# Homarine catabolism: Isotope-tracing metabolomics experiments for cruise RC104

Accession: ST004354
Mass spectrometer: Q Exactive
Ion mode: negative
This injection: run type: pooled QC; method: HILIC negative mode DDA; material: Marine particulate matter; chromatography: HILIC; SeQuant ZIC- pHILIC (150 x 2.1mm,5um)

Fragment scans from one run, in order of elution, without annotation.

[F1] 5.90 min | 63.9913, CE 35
63.9612 (1), 63.9914 (100)

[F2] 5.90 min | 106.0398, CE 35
59.9953 (6), 64.0181 (10), 65.0134 (13), 106.0400 (100)

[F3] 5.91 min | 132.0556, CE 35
58.0084 (5), 65.0133 (16), 67.0290 (83), 77.0133 (11), 81.0446 (16), 81.8757 (5), 91.0290 (100), 93.0002 (9), 105.0446 (22), 116.8479 (6), 132.0557 (94)

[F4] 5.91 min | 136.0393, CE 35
61.9872 (91), 67.0291 (86), 73.8846 (67), 96.0317 (75), 118.0399 (100), 136.0400 (81)

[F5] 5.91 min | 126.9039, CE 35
126.9040 (100)

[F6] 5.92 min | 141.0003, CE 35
50.0708 (13), 58.0838 (12), 63.9613 (100), 74.9926 (59), 93.0332 (22), 102.1104 (13), 108.1292 (13), 114.0085 (18), 141.0006 (88)

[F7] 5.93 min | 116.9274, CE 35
71.0492 (1), 73.0284 (2), 90.0086 (3), 96.0259 (1), 99.9247 (20), 100.9251 (1), 116.9275 (100)

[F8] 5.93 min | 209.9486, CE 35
61.9872 (100), 141.0007 (5), 156.0117 (4), 209.9486 (52)

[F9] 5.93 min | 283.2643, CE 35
283.2644 (100)

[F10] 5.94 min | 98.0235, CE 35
82.0119 (4), 82.0593 (6), 98.0236 (100)

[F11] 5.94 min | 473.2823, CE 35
71.8987 (1), 74.9617 (1), 155.1680 (1), 182.7865 (1), 205.1593 (8), 300.1905 (1), 457.2518 (5), 473.2828 (100)

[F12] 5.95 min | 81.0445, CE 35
64.0181 (6), 65.0133 (17), 81.0447 (100)

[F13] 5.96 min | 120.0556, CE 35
61.9871 (10), 65.0133 (5), 79.0289 (4), 103.9192 (3), 120.0556 (100)

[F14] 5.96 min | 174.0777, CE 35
65.0133 (66), 67.8912 (36), 74.9908 (40), 74.9995 (36), 81.9519 (100), 91.0291 (57), 132.0557 (90), 133.0395 (40), 155.9459 (67), 174.0778 (44)

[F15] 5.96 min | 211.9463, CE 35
63.9613 (49), 64.9691 (100), 92.0494 (27), 93.0332 (3), 134.0273 (4), 136.0429 (21), 141.0007 (38), 146.0966 (37), 148.1123 (63), 156.0116 (17)

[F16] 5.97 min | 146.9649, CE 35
61.9872 (100)

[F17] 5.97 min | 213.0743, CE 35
63.9613 (9), 64.9691 (20), 65.9685 (2), 66.9648 (1), 92.0494 (3), 93.0528 (3), 136.0429 (2), 137.0463 (1), 141.0007 (4), 142.0043 (5), 146.0966 (1), 147.1000 (6), 148.1123 (1), 149.1156 (12), 156.0117 (1), 157.0154 (2), 213.0782 (100)

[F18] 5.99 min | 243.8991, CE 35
61.9872 (100), 197.9059 (27), 243.8993 (30)

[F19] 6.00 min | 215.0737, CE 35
64.9691 (1), 65.9571 (11), 66.9649 (22), 92.0493 (3), 93.0527 (4), 122.8932 (3), 126.9040 (2), 138.0386 (2), 139.0419 (2), 142.9964 (5), 143.9998 (5), 144.0082 (5), 147.1000 (7), 149.1156 (12), 158.0074 (2), 159.0109 (3), 171.0194 (1), 186.8972 (2), 215.0737 (100)

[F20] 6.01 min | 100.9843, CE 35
56.9946 (100), 57.0334 (25), 58.0288 (36), 60.9920 (51), 61.9872 (38), 84.9503 (25)

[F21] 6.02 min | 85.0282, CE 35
83.0238 (7), 85.0283 (100)

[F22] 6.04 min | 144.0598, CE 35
58.0202 (10), 99.9246 (100), 100.9249 (12), 118.0399 (26)

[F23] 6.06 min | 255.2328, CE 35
255.2330 (100)

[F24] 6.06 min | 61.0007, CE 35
60.9919 (100)

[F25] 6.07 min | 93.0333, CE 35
65.0133 (2), 65.0385 (2), 65.9973 (2), 73.0104 (3), 74.9896 (2), 85.9627 (1), 93.0334 (100)

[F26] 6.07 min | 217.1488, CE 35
56.9080 (26), 61.9872 (29), 94.0890 (23), 124.8903 (41), 126.9040 (61), 145.0113 (37), 173.0925 (75), 187.1082 (100), 188.8946 (24)

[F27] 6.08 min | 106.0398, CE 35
59.9953 (6), 64.0181 (10), 65.0133 (14), 79.0291 (1), 106.0399 (100)

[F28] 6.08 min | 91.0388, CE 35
50.0024 (92), 59.0126 (95), 59.9661 (19), 64.0181 (17), 65.0134 (16), 71.0127 (6), 72.9920 (12), 74.9895 (100), 75.9611 (14), 78.0372 (5), 78.0848 (6)

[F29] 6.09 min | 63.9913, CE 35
63.9914 (100)

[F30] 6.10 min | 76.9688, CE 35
59.9661 (3), 59.9841 (3), 76.9689 (100)

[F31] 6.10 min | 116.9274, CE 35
73.0283 (2), 90.0086 (1), 99.9247 (19), 116.9275 (100)

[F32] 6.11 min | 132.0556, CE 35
64.0180 (7), 65.0133 (16), 67.0290 (69), 77.0132 (7), 81.0446 (17), 91.0289 (100), 93.0001 (7), 95.8975 (3), 105.0445 (28), 110.0862 (3), 129.0803 (4), 132.0557 (80)

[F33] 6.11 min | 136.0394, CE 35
61.9873 (57), 65.9973 (51), 72.9237 (34), 80.0496 (59), 92.0494 (79), 106.0399 (60), 118.0400 (40), 128.0215 (42), 136.0395 (100)

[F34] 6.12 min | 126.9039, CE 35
126.9040 (100)

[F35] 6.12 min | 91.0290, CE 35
50.0024 (21), 58.0048 (3), 59.0127 (33), 59.9661 (5), 64.0181 (5), 65.0135 (2), 65.8879 (2), 66.9412 (2), 72.9919 (3), 74.9896 (27), 75.9611 (5), 89.0233 (3), 91.0290 (100)

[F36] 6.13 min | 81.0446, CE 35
64.0181 (5), 65.0134 (17), 81.0447 (100)

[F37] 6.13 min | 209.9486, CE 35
61.9872 (100), 141.0007 (11), 156.0117 (9), 209.9487 (50)

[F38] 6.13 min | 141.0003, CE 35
61.9871 (17), 63.9613 (100), 65.8856 (17), 74.9927 (63), 76.0023 (20), 93.0334 (25), 141.0011 (87)

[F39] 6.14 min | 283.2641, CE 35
61.9872 (1), 283.2643 (100)

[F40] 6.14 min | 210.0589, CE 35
61.9871 (100), 141.0006 (12), 156.0116 (9), 210.0590 (15)
